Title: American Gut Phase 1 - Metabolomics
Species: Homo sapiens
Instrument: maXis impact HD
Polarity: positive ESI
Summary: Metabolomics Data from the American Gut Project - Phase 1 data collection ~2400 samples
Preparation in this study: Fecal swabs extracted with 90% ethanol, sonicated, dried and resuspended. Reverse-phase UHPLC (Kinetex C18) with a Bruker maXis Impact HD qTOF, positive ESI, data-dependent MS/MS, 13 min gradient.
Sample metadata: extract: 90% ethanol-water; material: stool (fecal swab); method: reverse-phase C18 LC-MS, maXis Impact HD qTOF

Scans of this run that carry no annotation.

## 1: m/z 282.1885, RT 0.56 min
86.0948   40
87.0983   8
132.1006   100
133.1049   9
135.0292   5
152.0557   61
153.0357   10
162.0911   5
198.0937   5
221.0808   7
222.0752   7
239.0589   5
254.1594   6
264.1403   6

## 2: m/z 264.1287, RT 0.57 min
85.0291   4
86.0965   7
87.0301   4
128.1034   4
131.0563   10
132.0998   4
174.1098   4
182.1148   13
190.0686   4
200.1275   56
218.1384   18
228.1226   29
246.1319   100
247.1365   8

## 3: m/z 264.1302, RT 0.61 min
86.0967   4
122.0703   5
128.1071   6
131.0565   6
132.1024   3
182.1158   3
189.0058   3
200.1267   45
201.1319   4
218.1372   9
228.1222   21
229.1255   5
246.1320   100
247.1353   10

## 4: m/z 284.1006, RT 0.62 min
89.0567   4
112.0861   4
128.0462   4
135.0291   10
152.0557   100
153.0395   27
154.0473   3
164.0824   4
194.0387   3
239.1011   4
241.9271   4
247.1540   4
266.9460   4
284.1029   4

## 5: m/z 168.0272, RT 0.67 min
84.9569   4
89.0600   20
122.0237   14
123.0445   2
124.0378   3
125.9811   2
133.0876   3
139.9791   3
143.9975   3
151.0966   100
153.1029   3
168.0275   16

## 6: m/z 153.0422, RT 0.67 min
80.9979   6
110.0301   11
117.0553   5
120.0758   8
121.0394   7
121.0652   23
127.0311   10
134.0852   7
135.0283   15
136.0095   5
136.0642   4
153.0384   100

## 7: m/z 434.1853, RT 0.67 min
169.0943   9
170.9987   16
189.0069   23
207.0103   21
234.0342   9
256.1335   10
272.1157   9
281.9889   12
303.0421   21
321.0515   22
375.1554   17
392.1776   12
419.1911   10
434.1888   100

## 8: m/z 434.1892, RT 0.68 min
169.0930   14
181.1386   10
193.1250   10
200.1005   11
207.0141   11
291.0739   9
303.0393   14
306.1345   11
321.0482   25
337.2169   11
345.1780   13
371.1537   11
392.1840   14
434.1866   100

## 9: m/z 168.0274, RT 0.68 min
84.9610   5
89.0591   33
90.0548   2
122.0235   5
131.0865   3
134.0612   2
136.9943   2
140.0309   4
146.0947   3
151.0952   100
152.0907   3
152.1072   6
153.1043   3
168.0289   19

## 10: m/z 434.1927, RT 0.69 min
111.0437   7
169.0924   13
189.0058   8
218.0991   9
274.1317   8
301.1706   10
303.0331   17
321.0510   18
323.1482   9
340.0544   7
392.1722   11
416.1938   10
432.2069   8
434.1895   100

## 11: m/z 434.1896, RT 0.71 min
127.0850   6
129.1046   5
161.1133   5
169.0961   9
171.0043   5
189.0124   5
200.0892   4
201.0686   14
259.0722   5
272.1408   5
303.0355   12
321.0471   7
387.9957   6
434.1877   100

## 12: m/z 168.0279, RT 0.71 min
84.0780   3
84.9600   6
89.0589   37
107.0658   2
113.9481   2
122.0242   7
123.0886   2
133.0878   4
140.0341   3
150.0550   3
151.0957   100
152.0982   6
161.0696   3
168.0264   40

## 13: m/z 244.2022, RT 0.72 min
100.0712   19
153.0424   11
190.0929   14
197.1404   21
198.0776   11
204.9788   10
218.1367   10
225.0816   9
225.9870   10
227.1729   10
228.0869   11
232.9986   11
242.0932   11
244.1987   100

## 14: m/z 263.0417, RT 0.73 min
87.0986   10
131.0545   11
132.0981   24
152.9839   16
170.9964   17
171.0331   12
185.0148   18
200.1261   67
201.1073   12
225.0746   11
228.1226   51
246.0970   22
246.1350   100
261.1345   20

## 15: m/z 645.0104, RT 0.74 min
96.9550   23
278.0937   20
311.0350   24
354.9329   23
369.9851   31
407.0828   21
434.0704   21
454.0567   21
478.9581   20
506.6790   25
533.0300   23
553.0654   22
578.1863   22
645.0128   100

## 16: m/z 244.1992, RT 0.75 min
100.0774   16
113.0361   10
114.0894   13
134.9925   11
139.0420   13
143.0613   14
146.9966   11
158.0886   9
167.0546   9
188.1852   10
196.0476   9
198.1184   12
228.1265   13
244.2009   100

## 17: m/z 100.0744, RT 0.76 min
83.0495   11
100.0743   100

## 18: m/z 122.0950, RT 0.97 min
78.0452   9
100.9413   9
102.0094   5
106.0454   6
120.0783   8
122.0957   100

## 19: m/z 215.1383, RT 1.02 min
85.9524   8
116.0684   81
118.0819   9
149.0103   7
169.1317   8
210.9919   6
215.1404   100

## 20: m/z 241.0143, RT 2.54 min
118.0860   12
164.0699   44
178.1211   12
192.0634   14
195.1211   11
199.0589   11
206.0788   14
224.0900   100
225.1222   75
226.1222   12
231.1104   31
239.1404   16

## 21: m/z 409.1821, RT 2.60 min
84.0798   2
120.0797   3
205.0874   2
207.0016   2
231.0803   2
275.1072   2
325.1298   3
353.2086   2
363.1546   2
390.2009   2
392.1687   2
407.1885   81
409.1836   100

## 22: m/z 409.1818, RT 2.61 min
275.1068   2
343.1424   3
349.1858   6
407.1875   92
409.1831   100

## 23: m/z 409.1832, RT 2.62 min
349.1821   12
407.1880   100
409.1841   44

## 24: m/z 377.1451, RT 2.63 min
149.0617   4
172.0864   17
198.0635   9
200.1270   6
216.0813   8
216.0957   8
218.1259   4
222.1467   5
243.0872   95
244.0906   8
357.1057   4
358.1678   5
375.1655   6
377.1457   100

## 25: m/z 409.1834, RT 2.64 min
349.1832   13
407.1881   100
409.1858   13

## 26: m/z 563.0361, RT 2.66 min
156.0093   4
159.1121   5
271.0260   5
279.0339   4
292.9718   5
293.0119   100
294.0183   14
295.0092   5
295.1236   5
320.0368   5
328.1335   5
481.2631   29
482.2675   8
483.2661   8

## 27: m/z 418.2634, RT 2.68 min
89.0604   25
103.0368   71
103.0738   25
133.0639   27
133.0833   27
207.1202   29
235.1142   47
269.1524   29
279.1495   27
327.2033   63
353.1819   58
399.1807   100
416.2078   58
418.2586   52

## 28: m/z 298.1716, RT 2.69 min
85.0632   12
95.0846   14
104.0482   11
116.0681   19
126.0937   14
133.0865   11
144.1008   10
165.0272   11
185.0086   12
211.0383   11
222.1347   12
224.0421   11
294.0670   17
298.1719   100

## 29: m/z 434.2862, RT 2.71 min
89.0590   35
133.0849   37
134.0886   3
177.1111   20
221.1371   7
265.1637   3
327.1996   3
371.2270   4
415.2532   100
416.2567   26
417.2587   6
432.2798   36
434.2861   2

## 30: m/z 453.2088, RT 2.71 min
85.0850   1
166.0854   1
177.1196   1
182.0851   1
226.1015   1
275.1036   1
291.1229   1
325.1578   1
363.1606   2
421.1404   1
451.1217   1
451.1565   2
451.2124   44
453.2093   100

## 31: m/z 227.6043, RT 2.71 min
126.0425   11
139.0500   14
145.0159   7
161.0131   6
161.0639   36
163.0294   17
164.0308   6
174.0735   7
183.0780   33
189.0423   19
195.0784   6
196.0885   8
205.0920   100
207.0520   21

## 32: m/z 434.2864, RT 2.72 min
89.0589   34
133.0850   38
134.0885   3
177.1111   21
221.1370   7
265.1635   3
309.1908   2
327.2001   3
371.2266   4
415.2534   100
416.2568   27
417.2587   6
432.2798   37
434.2853   2

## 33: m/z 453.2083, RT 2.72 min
149.9497   1
150.0582   1
276.0882   1
295.1545   1
319.1366   1
393.2071   2
405.2367   1
415.2090   1
435.1748   1
451.1337   2
451.1678   1
451.2142   49
453.2091   100

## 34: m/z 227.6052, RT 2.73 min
126.0430   10
139.0502   31
145.0173   50
161.0647   71
163.0258   17
183.0793   45
189.0426   31
195.0513   12
196.0864   15
204.0886   10
205.0368   9
205.0914   100
207.0540   47
208.0969   9

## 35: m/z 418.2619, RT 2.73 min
89.0589   96
90.0621   21
133.0848   100
134.0883   38
135.0914   6
177.1109   36
178.1145   23
179.1152   5
221.1372   11
222.1407   9
328.2036   6
372.2312   8
415.2539   15
416.2567   98

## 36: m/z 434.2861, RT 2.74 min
89.0590   33
133.0849   38
134.0884   3
177.1110   20
221.1374   7
265.1634   3
309.1892   2
327.2007   3
371.2266   4
415.2534   100
416.2569   26
417.2599   5
432.2797   36
434.2852   2

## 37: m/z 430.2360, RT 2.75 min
87.0434   2
89.0591   39
103.0386   3
133.0849   40
177.1113   18
221.1370   6
265.1638   3
327.1993   2
371.2269   3
415.2532   100
416.2566   11

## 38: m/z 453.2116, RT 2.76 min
393.2095   12
394.2108   2
451.2145   100
453.2120   16

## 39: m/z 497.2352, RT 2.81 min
89.0613   1
123.0396   1
148.0922   1
227.0968   2
240.0430   1
323.0576   1
325.1281   1
331.1514   1
364.1040   1
425.1693   1
453.2247   1
495.1653   2
495.2422   38
497.2353   100

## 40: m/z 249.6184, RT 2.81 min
89.0617   13
118.0483   12
145.0178   30
161.0641   50
163.0260   41
174.0761   10
183.0784   41
189.0411   42
196.0842   17
205.0925   40
207.0549   44
227.1041   100
228.1057   12
233.0690   65

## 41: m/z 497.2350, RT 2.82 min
319.1364   2
495.2398   60
497.2345   100

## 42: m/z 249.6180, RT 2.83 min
89.0600   8
139.0499   17
145.0166   12
161.0627   32
163.0276   14
181.0372   15
182.0690   8
183.0761   28
189.0424   27
196.0864   15
205.0903   60
207.0549   46
227.1027   100
233.0682   42

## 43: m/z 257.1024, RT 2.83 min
89.0582   11
116.9640   14
138.0315   16
147.0345   20
160.0442   18
160.9863   9
161.0461   11
162.0530   10
177.0494   9
182.0563   14
204.0693   15
205.0189   14
249.0397   15
257.1011   100

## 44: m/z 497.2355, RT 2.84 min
437.2367   9
495.2411   100
497.2370   53

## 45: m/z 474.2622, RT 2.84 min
87.0433   3
89.0590   42
133.0849   44
134.0881   2
177.1109   22
221.1371   7
265.1629   4
309.1900   3
371.2269   3
415.2542   3
459.2793   100
460.2827   16

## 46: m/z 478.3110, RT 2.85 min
89.0589   36
133.0849   41
134.0883   3
177.1110   24
221.1376   8
265.1635   5
309.1896   3
371.2259   3
415.2535   4
459.2796   100
460.2830   26
461.2853   5
476.3058   61
478.3114   3

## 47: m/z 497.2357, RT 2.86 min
437.2356   14
438.2390   3
495.2405   100
497.2372   23

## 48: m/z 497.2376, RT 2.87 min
437.2340   13
438.2401   3
477.2949   2
495.2411   100
497.2414   12

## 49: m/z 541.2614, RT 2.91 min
363.1700   1
539.2669   50
541.2629   100

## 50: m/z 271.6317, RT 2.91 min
145.0160   25
161.0628   23
163.0254   29
174.0693   17
183.0776   33
189.0428   36
196.0853   23
205.0907   29
207.0544   45
227.1058   34
233.0695   52
249.1164   100
250.1223   13
251.0807   58

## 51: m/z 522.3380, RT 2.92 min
89.0589   40
133.0850   44
134.0888   3
177.1110   22
221.1372   8
265.1638   5
309.1887   4
415.2525   3
459.2793   3
503.3061   100
504.3094   25
505.3122   6
520.3328   92
522.3370   5

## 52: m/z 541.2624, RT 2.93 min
481.2615   5
539.2675   100
541.2626   100

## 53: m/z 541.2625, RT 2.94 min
481.2584   8
539.2668   100
541.2650   37

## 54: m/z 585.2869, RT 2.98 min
177.0976   2
179.0677   1
222.0291   1
245.1271   1
257.0905   1
310.0904   1
405.7053   1
451.2231   2
467.8296   1
495.2395   1
501.2838   1
566.2783   1
583.2928   11
585.2892   100

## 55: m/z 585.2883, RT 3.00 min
275.1064   1
319.1323   1
583.2928   46
585.2885   100

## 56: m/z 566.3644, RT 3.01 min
87.0434   3
89.0590   32
133.0849   35
134.0885   2
177.1110   16
221.1376   6
265.1639   4
309.1894   3
353.2157   2
547.3322   72
548.3351   19
549.3376   4
564.3591   100
566.3645   7

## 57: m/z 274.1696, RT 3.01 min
80.0533   17
89.0593   100
93.0716   8
102.0676   33
111.0722   9
124.0807   30
133.0847   91
134.0879   9
155.0990   17
164.1002   10
168.1036   6
177.1105   27
221.1396   5
274.1679   5

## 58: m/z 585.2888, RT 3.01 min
525.2913   7
583.2944   100
585.2901   69

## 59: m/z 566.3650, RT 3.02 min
87.0431   3
89.0589   37
133.0849   39
134.0886   3
177.1106   16
221.1367   5
265.1627   3
309.1885   2
547.3324   67
548.3362   16
549.3375   4
564.3589   100
566.3638   6

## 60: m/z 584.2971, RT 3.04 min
89.0584   2
177.1151   2
329.0607   3
525.2275   2
525.2870   47
526.2976   11
527.2881   4
581.3275   3
582.3221   2
584.2969   100

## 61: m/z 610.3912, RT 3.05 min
87.0429   3
89.0593   27
131.0697   2
133.0849   28
134.0884   2
177.1110   11
221.1375   3
591.3586   43
592.3624   13
593.3619   3
608.3849   100
610.3898   7

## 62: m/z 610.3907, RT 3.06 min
87.0432   3
89.0590   28
133.0849   30
177.1112   13
221.1374   4
265.1632   2
591.3586   49
592.3613   15
593.3641   3
608.3849   100
610.3902   8

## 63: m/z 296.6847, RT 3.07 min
80.0542   17
89.0588   100
90.0613   3
102.0665   23
111.0706   4
124.0802   30
131.0693   3
133.0848   92
146.0931   10
155.0982   16
168.1065   4
177.1117   34
199.1251   4
221.1371   6

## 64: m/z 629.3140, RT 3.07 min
319.1357   1
481.2682   1
569.3032   1
611.3275   1
627.2639   1
627.3194   33
629.3151   100

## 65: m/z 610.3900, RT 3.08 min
87.0432   3
89.0590   30
131.0692   2
133.0849   31
134.0886   2
177.1114   13
221.1371   4
265.1640   2
309.1892   2
591.3590   51
592.3619   15
593.3643   4
608.3856   100
610.3894   8

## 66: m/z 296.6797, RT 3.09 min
80.0541   18
89.0590   100
90.0594   4
102.0671   34
111.0703   7
124.0794   23
131.0699   5
133.0848   85
134.0872   11
146.0933   9
155.0983   25
177.1110   35
199.1267   4
221.1410   6

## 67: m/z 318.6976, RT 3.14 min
80.0543   17
87.0438   4
89.0590   100
90.0631   8
102.0669   24
111.0714   4
124.0801   23
133.0849   86
146.0924   8
155.0990   26
168.1063   4
177.1114   38
199.1242   4
221.1366   6

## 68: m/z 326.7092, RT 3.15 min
80.0546   17
89.0594   100
102.0673   15
124.0803   13
133.0850   71
136.0758   10
144.0768   8
155.0988   24
164.0694   32
177.1106   49
182.0799   30
199.1235   19
221.1382   13
318.1960   10

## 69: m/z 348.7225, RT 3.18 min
80.0550   10
89.0587   100
102.0656   9
124.0797   11
133.0849   79
146.0939   6
155.0985   21
177.1110   56
188.1035   7
199.1249   16
221.1382   21
340.2086   14
340.7120   6
347.1672   12

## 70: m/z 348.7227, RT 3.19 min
80.0538   6
89.0591   100
102.0674   14
124.0807   16
133.0849   87
146.0933   7
155.0981   28
177.1115   55
199.1251   18
221.1372   26
243.1499   7
265.1640   6
340.2094   15
340.7098   6

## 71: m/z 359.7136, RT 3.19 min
89.0592   100
133.0849   64
144.0764   29
166.0903   36
177.1111   25
188.1037   30
210.1158   24
221.1364   11
232.1304   12
254.1425   8
340.2104   9
340.7101   17
351.2000   25
351.7016   10

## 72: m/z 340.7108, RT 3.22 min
80.0542   18
89.0590   100
90.0626   5
102.0673   24
111.0713   5
124.0803   15
133.0850   88
146.0927   10
155.0980   32
168.1078   5
177.1119   37
199.1254   7
221.1368   10
339.1190   5

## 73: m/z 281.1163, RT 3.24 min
103.0739   5
107.0476   21
133.0643   11
145.0627   21
161.0600   22
187.0754   14
188.0815   8
193.0862   4
210.0615   5
214.0560   5
239.1036   7
262.1048   5
263.1029   9
281.1183   100

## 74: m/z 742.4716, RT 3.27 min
87.0435   3
89.0591   22
133.0849   29
177.1110   10
221.1367   3
723.4373   20
724.4393   6
740.4650   100
742.4725   10

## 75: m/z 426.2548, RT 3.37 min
89.0590   100
133.0850   87
134.0897   14
144.0763   15
166.0906   41
177.1120   45
188.1035   28
210.1160   21
221.1381   19
232.1300   18
406.7514   20
407.2517   14
417.2410   50
417.7436   19

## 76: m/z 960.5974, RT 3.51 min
81.0384   3
87.0426   10
89.0587   18
133.0845   54
134.0897   5
139.0771   3
175.0978   5
177.1107   19
178.1179   3
219.1203   3
221.1398   5
265.1576   6
943.5696   4
960.5967   100

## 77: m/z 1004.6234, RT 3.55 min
87.0426   5
89.0590   19
131.0721   12
133.0846   45
134.0882   14
175.0970   8
177.1112   32
178.1140   5
202.0901   5
219.1199   6
221.1363   5
414.0355   6
721.2427   5
1004.6234   100

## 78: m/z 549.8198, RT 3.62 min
80.0541   9
87.0453   10
89.0586   100
102.0679   12
124.0800   10
133.0850   97
155.0974   10
166.0893   11
177.1115   46
199.1255   12
210.1164   8
221.1375   30
243.1511   16
265.1641   8

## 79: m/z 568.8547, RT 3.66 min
87.0425   12
89.0589   94
102.0667   10
133.0850   100
155.0990   10
175.0977   7
177.1113   64
178.1136   8
199.1227   14
221.1383   30
243.1491   12
265.1655   16
295.6940   8
568.8538   12

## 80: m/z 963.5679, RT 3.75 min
315.2311   16
369.2057   14
375.2526   25
387.2165   15
393.2414   11
411.2518   32
429.2629   31
445.2590   22
447.2745   32
465.2840   22
481.2794   100
482.2827   26
483.2922   22
961.5560   12

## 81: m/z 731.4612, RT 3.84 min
87.0417   5
89.0590   34
131.0704   5
133.0848   40
177.1120   18
221.1377   6
265.1648   4
722.9484   25
723.4477   20
723.9513   11
724.4493   4
725.4247   6
725.9245   5
731.4619   100

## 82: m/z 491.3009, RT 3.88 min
80.0547   14
87.0424   9
89.0589   84
102.0670   20
124.0800   38
133.0850   100
146.0933   12
155.0988   32
168.1078   6
177.1111   72
199.1246   14
221.1376   22
243.1488   7
265.1616   7

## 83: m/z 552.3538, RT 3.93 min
80.0543   16
87.0425   14
89.0589   81
102.0668   15
124.0802   21
133.0850   100
144.0763   12
155.0976   14
166.0892   15
177.1111   59
199.1254   16
221.1375   26
243.1505   18
265.1632   13

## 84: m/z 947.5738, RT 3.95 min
395.2559   12
413.2693   29
414.2701   8
431.2774   24
449.2891   47
450.2925   14
463.2698   19
464.2726   7
467.2998   100
468.3031   23
481.2788   19
911.5525   22
912.5568   10
929.5680   6

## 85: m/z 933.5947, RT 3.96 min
395.2585   13
396.2612   5
413.2682   26
414.2724   8
431.2790   20
432.2821   6
449.2892   37
450.2934   10
467.3004   100
468.3039   29
897.5739   10
898.5779   6
915.5817   6
916.5941   5

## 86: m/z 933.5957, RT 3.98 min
395.2579   12
413.2699   26
414.2734   7
431.2783   20
432.2813   5
449.2896   39
450.2938   10
467.3004   100
468.3040   30
469.3086   5
897.5736   11
898.5781   6
915.5825   8
916.5876   4

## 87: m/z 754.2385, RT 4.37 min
87.0467   19
89.0623   76
102.0708   17
117.0947   13
124.0848   26
133.0900   100
146.0987   19
155.1042   22
168.1124   14
177.1180   75
199.1322   30
221.1460   45
243.1603   25
265.1738   23

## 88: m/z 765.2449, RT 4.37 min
87.0466   18
89.0623   83
102.0706   19
117.0945   13
124.0847   26
133.0900   100
146.0987   15
155.1041   16
168.1124   12
177.1180   64
199.1324   21
221.1461   35
243.1602   19
265.1737   19

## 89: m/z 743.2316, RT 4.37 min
80.0574   12
87.0466   20
89.0623   75
102.0709   16
124.0844   25
133.0899   100
146.0984   17
155.1041   21
168.1126   12
177.1179   66
199.1319   23
221.1460   41
243.1601   21
265.1741   22

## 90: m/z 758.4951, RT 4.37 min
87.0467   19
89.0624   87
102.0709   18
117.0944   11
124.0847   22
133.0898   100
146.0984   16
155.1041   16
168.1118   11
177.1182   60
199.1319   17
221.1460   31
243.1604   15
265.1737   16

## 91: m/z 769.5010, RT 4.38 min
80.0571   10
87.0464   20
89.0623   89
102.0708   18
117.0947   13
124.0848   25
133.0900   100
146.0985   18
155.1041   16
177.1178   59
199.1322   16
221.1461   32
243.1605   13
265.1739   17
